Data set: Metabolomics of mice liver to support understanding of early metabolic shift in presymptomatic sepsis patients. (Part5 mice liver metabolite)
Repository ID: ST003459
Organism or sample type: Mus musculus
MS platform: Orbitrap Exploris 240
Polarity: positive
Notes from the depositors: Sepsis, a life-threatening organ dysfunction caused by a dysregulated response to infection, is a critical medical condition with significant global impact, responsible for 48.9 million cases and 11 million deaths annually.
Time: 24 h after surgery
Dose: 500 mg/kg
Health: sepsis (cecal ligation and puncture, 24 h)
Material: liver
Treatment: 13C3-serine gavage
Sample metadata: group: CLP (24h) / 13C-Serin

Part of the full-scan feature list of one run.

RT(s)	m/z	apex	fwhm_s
9	132.958	2.0e6	6
9	150.969	1.1e6	11
9	191.972	3.6e5	53
9	104.963	3.5e5	15
9	264.873	2.9e5	54
10	263.889	2.5e5	54
11	79.956	4.5e5	22
11	173.029	2.3e5	25
11	96.982	2.1e5	29
11	81.954	1.9e5	24
15	159.013	7.2e5	33
18	118.086	8.2e5	9
19	431.819	4.2e5	39
26	118.086	8.2e5	9
33	117.959	1.5e6	36
38	462.825	2.7e5	43
39	118.086	8.0e5	3
40	89.964	6.8e5	34
44	118.086	8.2e5	22
52	89.964	7.2e5	13
52	135.969	3.7e5	56
52	176.972	2.0e5	45
54	117.959	1.8e6	23
54	305.148	1.9e6	3
54	303.148	1.4e6	3
54	265.145	1.1e6	3
54	293.119	9.9e5	3
54	204.220	7.0e5	3
54	449.078	4.2e5	3
54	73.969	3.7e5	29
54	256.134	2.3e5	3
54	259.143	2.3e5	3
54	451.078	2.1e5	3
54	297.115	1.9e5	3
54	302.140	1.9e5	3
54	85.089	1.8e5	3
55	172.992	1.9e5	50
56	69.045	3.5e5	3
56	73.969	3.0e5	7
57	72.081	1.4e6	5
57	208.087	4.8e5	3
57	75.092	3.5e5	2
57	147.163	2.5e5	3
57	210.085	2.2e5	3
58	248.090	2.7e5	4
59	69.045	3.0e5	3
61	218.984	9.0e5	3
61	132.998	8.6e5	3
61	216.951	6.9e5	3
61	130.965	5.3e5	3
61	234.961	4.2e5	3
61	114.988	4.0e5	3
61	232.999	3.9e5	3
61	102.970	3.5e5	3
61	68.982	3.2e5	3
61	151.009	3.0e5	3
61	148.976	3.0e5	4
61	232.923	3.0e5	3
61	218.186	2.8e5	3
61	120.020	2.6e5	3
61	257.944	2.6e5	3
61	116.986	2.4e5	3
61	147.014	2.4e5	3
61	86.009	2.2e5	3
61	249.949	2.0e5	3
61	248.900	2.0e5	4
61	137.029	1.9e5	3
61	88.990	1.9e5	3
61	89.107	1.1e6	3
61	73.084	3.5e5	3
61	125.953	2.6e5	3
62	89.964	5.7e5	4
63	115.087	1.9e6	3
63	70.065	9.7e5	3
64	193.035	1.5e6	3
64	177.061	9.5e5	2
64	84.081	4.7e5	5
64	112.087	3.3e5	3
64	138.053	2.0e5	3
64	129.102	1.8e5	7
65	90.977	1.4e6	3
65	164.930	1.1e6	2
65	209.009	1.1e6	3
65	171.053	1.1e6	3
65	185.069	8.2e5	3
65	158.922	7.2e5	2
65	158.964	6.6e5	3
65	142.948	6.4e5	2
65	278.881	3.3e5	2
65	182.902	2.6e5	2
65	156.042	2.2e5	3
65	174.896	1.0e6	3
65	120.966	4.2e5	3
65	84.911	3.1e5	3
66	177.123	4.5e5	3
66	205.155	3.7e5	3
66	234.145	2.6e5	4
66	142.026	2.5e5	3
67	76.039	2.0e6	3
67	213.098	1.4e6	2
67	161.128	1.4e6	3
67	243.109	1.1e6	3
67	109.060	3.4e5	3
67	261.156	2.9e5	2
67	98.984	2.4e5	5
67	144.102	2.2e5	2
67	148.004	1.2e6	3
67	88.039	1.2e6	3
67	133.061	1.1e6	3
67	163.978	7.1e5	3
67	116.034	6.5e5	3
67	95.060	5.5e5	3
67	157.074	5.4e5	3
67	107.053	5.0e5	3
67	74.024	4.1e5	3
67	83.060	3.2e5	3
67	191.139	3.2e5	3
67	87.055	2.4e5	3
68	251.037	2.1e6	3
68	86.096	1.6e6	3
68	108.011	8.3e5	3
68	275.171	6.4e5	3
68	196.968	4.4e5	3
68	373.068	4.2e5	3
68	262.140	3.3e5	4
68	127.022	3.1e5	3
68	178.059	2.2e5	3
68	256.001	1.9e5	3
69	206.055	1.5e6	3
69	185.071	8.5e5	3
69	125.000	6.7e5	3
69	248.160	5.7e5	5
69	193.082	2.7e5	3
69	175.144	1.6e6	3
69	216.063	9.8e5	3
69	110.027	6.1e5	3
69	290.100	5.8e5	3
69	291.166	3.7e5	5
69	198.053	2.9e5	3
69	283.998	2.5e5	3
70	189.980	6.9e5	3
71	101.071	7.7e5	5
71	326.108	4.5e5	3
71	247.001	3.2e5	3
71	290.087	3.2e5	4
71	148.074	2.6e5	3
71	194.058	5.6e5	3
71	169.058	3.8e5	3
71	560.079	3.0e5	5
71	179.055	2.2e5	3
71	219.990	1.8e5	3
72	74.060	2.0e6	4
72	177.087	4.2e5	3
72	121.099	4.1e5	3
72	221.077	2.1e5	5
72	332.193	2.1e5	4
72	247.058	2.0e5	3
73	85.028	1.9e6	3
73	157.170	1.5e6	3
73	280.092	1.3e6	4
73	296.066	1.2e6	3
73	257.124	8.3e5	4
73	116.071	7.8e5	3
73	284.135	5.8e5	3
73	432.222	5.7e5	3
73	158.093	5.5e5	3
73	176.116	3.9e5	3
73	204.098	3.3e5	4
73	125.001	2.9e5	3
73	157.108	2.4e5	3
73	191.066	2.3e5	3
73	178.107	2.3e5	3
73	130.097	2.3e5	3
73	132.066	2.1e5	3
73	210.134	2.0e5	3
73	187.071	1.8e5	3
73	163.060	1.5e6	4
73	276.155	1.5e6	3
73	280.995	1.3e6	5
73	294.148	1.1e6	3
73	127.039	9.1e5	3
73	162.076	6.3e5	3
73	153.092	5.5e5	3
73	154.134	5.0e5	3
73	97.028	4.6e5	4
73	382.043	3.7e5	3
73	277.140	3.7e5	3
73	247.985	3.5e5	3
73	360.235	3.0e5	3
73	305.182	2.6e5	3
73	180.621	2.5e5	3
73	144.066	2.3e5	4
73	109.076	2.3e5	3
73	69.034	2.2e5	6
73	415.053	2.2e5	3
73	171.090	2.0e5	3
74	261.119	1.3e6	3
74	207.098	1.2e6	2
74	216.098	7.2e5	3
74	217.082	6.6e5	3
74	250.122	3.3e5	3
74	243.109	2.9e5	2
74	189.087	2.1e5	5
74	407.076	2.0e5	3
74	355.032	1.9e5	3
74	109.028	1.8e5	3
75	285.119	2.4e5	3
75	289.162	6.3e5	3
75	233.063	3.7e5	3
76	244.093	2.2e5	6
77	273.121	5.4e5	2
77	205.082	3.1e5	3
77	236.162	2.8e5	3
77	132.102	1.8e5	9
77	237.181	1.0e6	4
77	156.042	4.3e5	4
77	140.068	3.1e5	6
78	166.053	1.7e6	3
78	176.103	4.4e5	3
78	159.076	4.2e5	4
79	363.235	1.3e6	3
79	168.087	6.5e5	3
79	262.103	4.4e5	5
79	146.081	1.8e5	3
79	173.042	1.4e6	3
79	259.086	2.2e5	3
80	126.055	1.9e6	3
80	260.053	1.8e6	3
80	186.076	1.5e6	3
80	222.097	1.3e6	3
80	198.089	1.2e6	3
80	177.087	8.6e5	3
80	465.169	7.5e5	3
80	147.076	7.2e5	3
80	168.065	5.1e5	3
80	144.065	2.6e5	3
80	201.087	2.2e5	2
81	120.102	1.2e6	3
81	184.073	7.7e5	5
81	69.034	7.1e5	4
81	170.092	5.7e5	3
81	303.177	3.8e5	2
81	370.074	2.6e5	3
82	144.102	7.9e5	3
82	276.167	7.6e5	6
82	159.051	6.3e5	3
82	116.045	4.8e5	3
82	192.980	4.6e5	2
82	73.969	3.8e5	21
82	115.037	3.0e5	3
83	288.248	3.7e5	3
83	114.055	3.4e5	4
83	120.065	1.8e5	4
83	163.110	1.5e6	3
83	85.028	1.5e6	3
83	279.191	9.7e5	3
83	172.166	8.4e5	3
83	69.137	8.2e5	3
83	203.086	7.0e5	4
83	191.102	5.6e5	3
83	111.148	3.4e5	3
83	275.135	3.2e5	3
83	118.943	2.6e5	20
83	173.092	1.9e5	5
83	184.094	1.8e5	3
84	117.959	1.6e6	3
84	69.045	6.4e5	8
85	248.124	4.6e5	5
85	129.066	3.4e5	4
85	245.077	3.3e5	3
85	263.087	2.5e5	3
85	235.092	6.5e5	4
85	89.964	5.8e5	23
85	177.087	4.3e5	2
85	88.076	2.2e5	17
86	103.039	1.6e6	4
86	304.162	1.4e6	3
87	114.091	3.5e5	24
87	278.128	2.8e5	3
87	222.097	1.2e6	5
87	161.092	1.1e6	3
87	221.113	4.5e5	3
87	205.082	3.9e5	3
88	400.116	1.2e6	3
88	144.066	8.8e5	4
88	215.995	6.7e5	3
88	399.108	5.3e5	3
88	231.134	2.9e5	3
88	98.060	2.3e5	3
89	175.071	3.8e5	3
89	132.102	2.1e5	3
89	360.150	3.8e5	5
89	249.063	3.6e5	3
89	120.066	3.4e5	3
90	168.066	1.0e6	3
90	465.169	6.0e5	3
90	260.053	5.7e5	3
90	173.042	5.3e5	3
90	126.055	4.0e5	3
90	168.087	3.1e5	3
92	89.964	5.1e5	4
92	192.123	2.0e5	3
92	147.076	7.1e5	3
92	345.078	4.7e5	2
92	73.969	3.2e5	8
93	219.098	1.7e6	2
93	429.103	1.7e6	2
93	191.103	1.4e6	2
93	201.087	1.2e6	2
93	249.108	1.2e6	2
93	430.106	1.1e6	2
93	133.074	1.1e6	3
93	244.166	1.0e6	2
93	188.128	9.5e5	3
93	132.102	7.1e5	3
93	100.076	7.0e5	3
93	132.083	6.9e5	3
93	132.082	6.8e5	3
93	263.087	6.7e5	2
93	276.119	6.3e5	3
93	162.076	6.1e5	3
93	405.198	6.1e5	2
93	132.070	6.0e5	3
93	87.044	5.9e5	3
93	162.956	5.6e5	3
93	362.167	5.2e5	2
93	111.055	4.3e5	3
93	218.113	4.3e5	3
93	134.027	4.1e5	2
93	317.193	4.1e5	2
93	148.060	3.3e5	3
93	227.114	3.2e5	2
93	276.192	2.7e5	4
93	220.118	2.7e5	5
93	130.086	2.6e5	3
93	267.101	2.5e5	2
93	200.103	2.5e5	3
93	203.103	2.5e5	2
93	186.112	2.5e5	3
93	404.226	2.5e5	2
93	102.055	2.4e5	3
93	161.092	2.4e5	3
93	187.071	2.4e5	3
93	132.068	2.3e5	2
93	132.085	2.2e5	3
93	127.050	2.2e5	3
93	163.940	2.0e5	3
93	262.103	2.0e5	3
93	172.992	1.9e5	32
93	333.188	1.8e5	2
94	298.151	2.3e5	3
94	255.145	1.2e6	3
94	260.197	3.6e5	3
94	244.129	2.4e5	3
95	74.096	2.9e5	8
95	169.097	2.8e5	3
96	237.090	7.7e5	4
96	114.066	3.1e5	7
96	132.102	1.7e6	4
96	186.106	1.7e6	3
96	521.106	2.0e5	4
97	277.103	1.4e6	3
97	259.092	1.1e6	3
97	171.076	1.1e6	3
97	260.124	3.1e5	4
97	116.107	2.9e5	3
97	292.018	2.4e5	4
98	246.091	1.9e5	4
98	144.066	1.7e6	4
98	84.044	4.0e5	11
99	217.118	5.9e5	4
100	288.228	2.8e5	4
101	89.964	6.5e5	11
101	260.172	2.4e5	4
101	88.076	2.4e5	50
102	264.873	2.1e5	12
102	263.889	1.8e5	12
103	74.096	1.5e6	4
103	189.123	2.2e5	4
104	190.144	9.1e5	4
104	95.060	8.5e5	3
104	80.049	6.0e5	3
104	248.160	2.1e5	3
105	302.067	4.1e5	3
105	204.147	3.8e5	3
106	80.049	8.2e5	2
106	69.045	4.4e5	18
106	281.107	2.6e5	3
106	187.108	1.9e6	4
106	179.128	2.6e5	18
106	147.076	2.3e5	4
106	357.250	2.3e5	18
106	317.193	2.2e5	4
107	232.129	1.0e6	4
107	263.106	2.9e5	4
107	173.092	2.4e5	4
108	278.117	6.7e5	3
108	360.224	3.9e5	3
108	375.710	2.4e5	3
108	187.629	2.1e5	3
